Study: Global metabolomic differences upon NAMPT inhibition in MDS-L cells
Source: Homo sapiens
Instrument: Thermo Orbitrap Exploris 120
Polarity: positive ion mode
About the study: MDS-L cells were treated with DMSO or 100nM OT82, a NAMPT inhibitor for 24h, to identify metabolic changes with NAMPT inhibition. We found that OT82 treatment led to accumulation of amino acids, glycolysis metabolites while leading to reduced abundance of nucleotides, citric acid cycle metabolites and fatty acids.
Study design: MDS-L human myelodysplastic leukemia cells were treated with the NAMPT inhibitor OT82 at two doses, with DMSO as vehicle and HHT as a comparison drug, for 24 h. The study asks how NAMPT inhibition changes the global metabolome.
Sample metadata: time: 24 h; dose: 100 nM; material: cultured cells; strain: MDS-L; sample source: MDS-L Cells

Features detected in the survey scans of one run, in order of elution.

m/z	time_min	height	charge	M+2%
956.793	0.63	1.8e5	-	-
193.131	0.63	1.6e5	-	-
609.371	0.63	1.4e5	2	-
166.047	0.63	1.3e5	-	-
540.890	0.63	1.3e5	-	-
516.874	0.63	1.1e5	-	-
472.902	0.63	9.3e4	-	-
122.925	0.63	8.7e4	-	-
720.837	0.63	8.7e4	-	-
757.851	0.63	8.0e4	-	-
665.860	0.63	7.3e4	-	-
929.823	0.63	7.2e4	-	-
180.063	0.63	5.6e4	-	-
655.871	0.63	5.2e4	-	-
245.078	0.63	5.1e4	-	-
441.189	0.63	3.5e5	1	-
600.284	0.63	3.0e5	-	-
185.042	0.64	3.4e5	-	-
168.147	0.64	2.1e5	-	-
207.972	0.64	1.8e5	-	-
164.008	0.64	1.6e5	-	-
383.204	0.64	1.1e5	-	-
296.025	0.65	2.9e5	-	-
160.181	0.65	2.3e5	-	-
185.990	0.65	1.3e5	-	-
150.932	0.65	4.6e5	-	-
350.832	0.65	3.2e5	-	-
306.823	0.65	1.5e5	-	-
526.705	0.66	4.2e5	-	-
328.802	0.66	3.8e5	-	-
584.663	0.66	3.6e5	-	-
522.711	0.66	3.3e5	-	-
580.671	0.66	2.3e5	-	-
478.702	0.66	1.9e5	-	-
362.785	0.66	1.7e5	-	-
676.554	0.66	4.3e5	-	-
674.557	0.66	4.1e5	-	-
554.646	0.66	3.7e5	-	-
642.622	0.66	3.5e5	-	-
514.659	0.66	3.5e5	-	-
